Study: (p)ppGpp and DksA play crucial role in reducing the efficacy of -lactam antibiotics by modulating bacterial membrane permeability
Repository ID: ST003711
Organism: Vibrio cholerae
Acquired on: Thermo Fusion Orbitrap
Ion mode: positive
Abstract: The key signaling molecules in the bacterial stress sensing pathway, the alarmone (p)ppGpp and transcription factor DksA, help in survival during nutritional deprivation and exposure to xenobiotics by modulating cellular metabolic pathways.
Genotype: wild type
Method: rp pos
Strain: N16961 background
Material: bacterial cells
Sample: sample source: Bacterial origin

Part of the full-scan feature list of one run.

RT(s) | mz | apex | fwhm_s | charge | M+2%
245 | 455.4071 | 8.1e3 | 21 | - | -
245 | 97.0285 | 6.0e3 | 18 | - | -
246 | 190.1074 | 4.7e4 | 7 | - | -
246 | 362.1559 | 4.0e4 | 5 | - | -
246 | 151.0965 | 3.1e4 | 12 | - | -
246 | 404.1269 | 1.3e4 | 274 | - | -
246 | 520.1391 | 8.6e3 | 21 | - | -
246 | 187.1692 | 7.0e3 | 19 | - | -
246 | 159.0131 | 5.9e3 | 14 | - | -
248 | 334.1609 | 3.6e4 | 7 | - | -
248 | 664.2310 | 2.3e4 | 11 | - | -
248 | 502.1104 | 1.1e4 | 9 | - | -
248 | 498.1390 | 9.4e3 | 7 | - | -
248 | 259.1904 | 8.2e3 | 71 | - | -
248 | 210.1125 | 7.2e3 | 23 | - | -
248 | 139.1392 | 6.5e3 | 16 | - | -
248 | 265.2163 | 6.1e3 | 18 | - | -
250 | 189.1234 | 2.0e4 | 12 | - | -
250 | 205.0819 | 1.1e4 | 25 | - | -
250 | 211.1329 | 7.9e3 | 34 | - | -
250 | 150.0583 | 6.0e3 | 14 | - | -
252 | 141.0909 | 2.5e4 | 7 | - | -
252 | 115.0503 | 7.4e3 | 44 | - | -
254 | 356.1201 | 3.3e4 | 27 | - | -
254 | 147.0139 | 1.9e4 | 202 | - | -
254 | 222.1125 | 1.0e4 | 34 | - | -
254 | 259.2268 | 8.9e3 | 246 | - | -
254 | 136.1050 | 5.8e3 | 21 | - | -
255 | 132.0656 | 1.8e4 | 518 | - | -
255 | 181.0711 | 1.2e4 | 292 | - | -
255 | 164.9772 | 1.1e4 | 257 | - | -
255 | 142.0863 | 7.6e3 | 23 | - | -
255 | 215.2005 | 6.2e3 | 16 | - | -
257 | 590.6704 | 1.8e4 | 7 | - | -
257 | 328.1140 | 1.0e4 | 7 | - | -
259 | 345.2132 | 2.0e4 | 9 | - | -
259 | 227.0638 | 1.3e4 | 34 | - | -
259 | 129.0546 | 1.2e4 | 21 | - | -
259 | 173.9615 | 5.9e3 | 28 | - | -
261 | 351.0411 | 4.4e4 | 12 | - | -
